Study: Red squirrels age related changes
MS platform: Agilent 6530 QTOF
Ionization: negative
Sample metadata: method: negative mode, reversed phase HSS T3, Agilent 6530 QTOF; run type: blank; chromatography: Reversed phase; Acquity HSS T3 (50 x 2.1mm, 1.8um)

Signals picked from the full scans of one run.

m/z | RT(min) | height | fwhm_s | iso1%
128.036 | 1.22 | 2.8e5 | 5 | -
279.051 | 1.22 | 2.5e4 | 3 | -
257.078 | 1.22 | 1.7e4 | 4 | 13
185.994 | 1.22 | 1.4e4 | 6 | -
372.105 | 1.23 | 1.3e4 | 5 | 19
130.051 | 1.28 | 2.0e4 | 4 | 6
151.026 | 1.29 | 3.1e4 | 8 | 7
248.054 | 1.33 | 9.5e3 | 7 | 11
117.019 | 1.34 | 1.0e5 | 5 | 5
180.066 | 1.34 | 8.0e4 | 6 | 10
424.136 | 1.34 | 1.6e4 | 4 | 21
279.039 | 1.35 | 9.2e4 | 8 | 12
289.068 | 1.38 | 1.0e4 | 6 | 13
189.040 | 1.40 | 1.8e4 | 5 | 12
147.030 | 1.44 | 4.0e4 | 5 | 5
188.002 | 1.51 | 1.3e4 | 5 | -
130.087 | 1.53 | 8.0e4 | 11 | 8
130.051 | 1.53 | 1.9e4 | 5 | 9
215.038 | 1.53 | 1.1e4 | 9 | -
243.064 | 1.54 | 1.9e4 | 7 | 14
203.049 | 1.55 | 1.6e4 | 6 | 13
197.067 | 1.55 | 1.2e4 | 11 | -
198.074 | 1.59 | 1.5e4 | 11 | -
160.842 | 1.62 | 1.0e4 | 64 | -
162.839 | 1.63 | 9.1e3 | 63 | -
161.987 | 1.65 | 2.4e4 | 8 | -
129.060 | 1.72 | 6.7e4 | 10 | -
326.088 | 1.75 | 1.7e4 | 14 | 18
171.027 | 1.81 | 1.2e4 | 16 | 6
103.040 | 1.82 | 3.0e4 | 5 | 5
229.069 | 1.82 | 9.6e3 | 5 | 14
267.074 | 1.88 | 9.0e3 | 6 | 17
160.044 | 1.92 | 3.9e4 | 8 | 11
182.046 | 1.93 | 1.6e4 | 8 | -
326.088 | 2.29 | 3.5e4 | 5 | 16
115.040 | 2.33 | 5.8e4 | 14 | -
165.042 | 2.49 | 1.5e4 | 3 | 9
230.013 | 2.50 | 4.9e4 | 6 | 10
245.114 | 2.54 | 9.5e3 | 5 | 15
351.133 | 2.56 | 1.5e4 | 7 | 21
164.072 | 2.57 | 2.6e5 | 8 | 11
188.986 | 2.57 | 1.9e5 | 7 | 7
232.059 | 2.57 | 2.7e4 | 9 | 16
117.056 | 2.59 | 1.7e4 | 10 | 7
165.042 | 2.65 | 9.6e3 | 5 | 8
117.056 | 3.10 | 1.3e4 | 8 | 7
172.991 | 3.13 | 2.3e5 | 7 | 7
218.103 | 3.38 | 9.8e3 | 5 | 15
212.002 | 3.43 | 1.9e5 | 7 | 10
117.056 | 3.61 | 1.2e5 | 10 | 7
571.285 | 3.63 | 3.0e4 | 4 | 26
229.156 | 3.63 | 1.4e4 | 5 | 17
271.070 | 3.67 | 1.8e4 | 10 | -
203.083 | 3.68 | 3.7e5 | 7 | 13
407.173 | 3.68 | 8.7e4 | 5 | 26
429.154 | 3.68 | 2.9e4 | 6 | 27
239.059 | 3.68 | 2.6e4 | 6 | 16
411.163 | 3.68 | 1.4e4 | 6 | 23
261.041 | 3.69 | 1.4e4 | 8 | 17
181.050 | 3.93 | 2.4e4 | 5 | 9
254.081 | 3.95 | 4.1e4 | 5 | 13
218.104 | 3.95 | 2.9e4 | 5 | 13
203.002 | 3.98 | 1.0e4 | 11 | 9
195.052 | 4.16 | 1.1e4 | 7 | -
197.043 | 4.45 | 1.8e4 | 10 | 8
129.056 | 4.46 | 4.8e5 | 8 | 6
281.101 | 4.47 | 1.3e4 | 7 | 14
179.057 | 4.52 | 2.8e4 | 5 | 9
153.019 | 4.56 | 1.1e4 | 12 | 10
259.130 | 4.70 | 1.6e4 | 10 | 15
203.002 | 4.74 | 4.0e4 | 6 | 9
281.101 | 4.86 | 1.5e4 | 7 | 15
129.056 | 4.87 | 5.9e5 | 8 | 6
197.043 | 4.87 | 1.8e4 | 11 | 10
330.096 | 4.90 | 1.1e4 | 7 | 16
178.051 | 4.92 | 1.8e5 | 7 | 9
203.001 | 5.14 | 1.1e4 | 6 | 11
263.104 | 5.34 | 1.0e5 | 6 | 15
486.305 | 5.34 | 2.1e4 | 4 | 25
205.025 | 5.45 | 1.7e4 | 5 | 12
194.996 | 5.45 | 9.5e3 | 5 | 9
137.037 | 5.46 | 2.8e4 | 4 | 8
162.839 | 5.50 | 1.0e4 | 16 | -
255.822 | 5.52 | 1.0e4 | 6 | 9
187.007 | 5.54 | 1.6e6 | 6 | 8
397.004 | 5.54 | 3.4e4 | 6 | 18
254.994 | 5.54 | 2.1e4 | 14 | 10
197.808 | 5.54 | 1.5e4 | 4 | 3
195.811 | 5.54 | 1.4e4 | 4 | -
160.842 | 5.58 | 1.1e4 | 16 | 6
131.071 | 5.65 | 1.1e4 | 6 | -
168.989 | 5.74 | 4.3e4 | 7 | 4
212.979 | 5.74 | 6.5e4 | 7 | 5
894.445 | 5.79 | 9.9e3 | 4 | 46
230.997 | 6.04 | 2.6e4 | 7 | 9
131.071 | 6.31 | 1.1e4 | 6 | 8
194.046 | 6.36 | 1.7e4 | 6 | 12
508.290 | 6.49 | 2.6e4 | 4 | 28
361.129 | 6.49 | 1.7e4 | 6 | 21
595.321 | 6.53 | 2.9e4 | 4 | 35
